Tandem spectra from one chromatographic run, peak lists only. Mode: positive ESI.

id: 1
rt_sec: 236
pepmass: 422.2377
productMz: [111.0796, 139.0527, 171.1034, 180.9884, 213.1115, 215.1204, 217.1081, 227.1281, 231.1233, 245.1383, 265.1040, 387.2038, 388.2049, 403.2325]
h: [13, 10, 14, 11, 45, 10, 19, 53, 38, 42, 12, 100, 25, 11]

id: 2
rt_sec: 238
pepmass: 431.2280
productMz: [124.0774, 125.0972, 137.0948, 153.0890, 209.1162, 213.1084, 227.1289, 245.1362, 396.2401, 399.2041, 413.2505, 414.2222, 429.2010, 431.2232]
h: [43, 63, 39, 45, 44, 39, 48, 56, 50, 56, 50, 48, 100, 85]

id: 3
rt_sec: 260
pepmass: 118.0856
productMz: [107.8740, 118.0858]
h: [6, 100]

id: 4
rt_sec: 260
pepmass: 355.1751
productMz: [81.0720, 149.0591, 150.0972, 164.1444, 177.1252, 221.1632, 227.1241, 235.1326, 283.1434, 321.1642, 337.1964, 339.1811, 353.1796, 353.2277]
h: [35, 33, 26, 35, 25, 27, 26, 73, 26, 35, 34, 54, 40, 100]

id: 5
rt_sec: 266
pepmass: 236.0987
productMz: [101.0665, 105.0336, 109.0604, 118.1242, 125.0944, 161.1279, 192.1400, 199.8904, 210.0495, 218.9931, 226.9386, 227.0551, 227.0944, 236.0987]
h: [12, 21, 11, 11, 16, 12, 12, 11, 11, 14, 13, 56, 19, 100]

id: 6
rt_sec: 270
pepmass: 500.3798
productMz: [117.0913, 159.0832, 171.1035, 175.1320, 181.1239, 261.1111, 262.1108, 291.2136, 295.1668, 483.2605, 483.3512, 498.1972, 498.2777, 500.3738]
h: [48, 47, 48, 62, 46, 83, 55, 50, 42, 54, 84, 40, 40, 100]

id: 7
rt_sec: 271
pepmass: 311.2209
productMz: [99.0761, 109.1041, 123.1194, 135.0829, 173.0904, 179.1098, 191.1082, 195.1358, 275.1985, 277.2191, 293.2115, 295.2229, 309.1948, 309.6739]
h: [49, 41, 31, 31, 31, 30, 41, 53, 50, 50, 100, 44, 51, 31]

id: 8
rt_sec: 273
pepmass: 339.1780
productMz: [99.0800, 117.0615, 137.0645, 149.0583, 168.1369, 184.0867, 212.2100, 292.2265, 321.1812, 323.1864, 337.1037, 337.1967, 337.2289, 339.1802]
h: [8, 7, 7, 11, 16, 8, 7, 7, 8, 11, 100, 16, 7, 18]

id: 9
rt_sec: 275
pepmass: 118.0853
productMz: [100.0758, 101.0306, 115.0528, 118.0862]
h: [22, 20, 21, 100]

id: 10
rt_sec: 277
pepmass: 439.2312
productMz: [95.0855, 121.0720, 141.0848, 145.1033, 213.1166, 251.1221, 266.1392, 377.3361, 403.2058, 421.2264, 429.2607, 437.2326, 437.2605, 439.2323]
h: [24, 23, 22, 28, 26, 31, 23, 29, 41, 29, 25, 28, 45, 100]

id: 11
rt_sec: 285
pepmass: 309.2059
productMz: [83.0529, 123.1141, 137.1321, 139.0733, 141.0884, 163.1147, 183.0983, 194.1429, 207.0297, 207.1486, 228.1050, 292.2029, 293.1481, 309.2033]
h: [58, 66, 60, 68, 59, 90, 100, 62, 59, 70, 62, 57, 63, 69]

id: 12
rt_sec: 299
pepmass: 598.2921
productMz: [167.1088, 209.1152, 227.1293, 337.1019, 387.1956, 409.1836, 437.2163, 438.2126, 580.3424, 583.3652, 595.3401, 596.3429, 596.4238, 598.2892]
h: [12, 12, 17, 13, 12, 52, 15, 11, 11, 11, 15, 11, 15, 100]

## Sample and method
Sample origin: Homo sapiens
MS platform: maXis
Preparation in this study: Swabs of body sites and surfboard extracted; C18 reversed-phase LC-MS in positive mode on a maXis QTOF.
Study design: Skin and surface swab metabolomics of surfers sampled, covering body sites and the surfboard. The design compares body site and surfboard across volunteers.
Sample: material: skin swab: Chest; method: C18 reversed phase, positive mode, maXis
Dataset: Surferbiome Ireland
Tags: surfer, american gut
Repository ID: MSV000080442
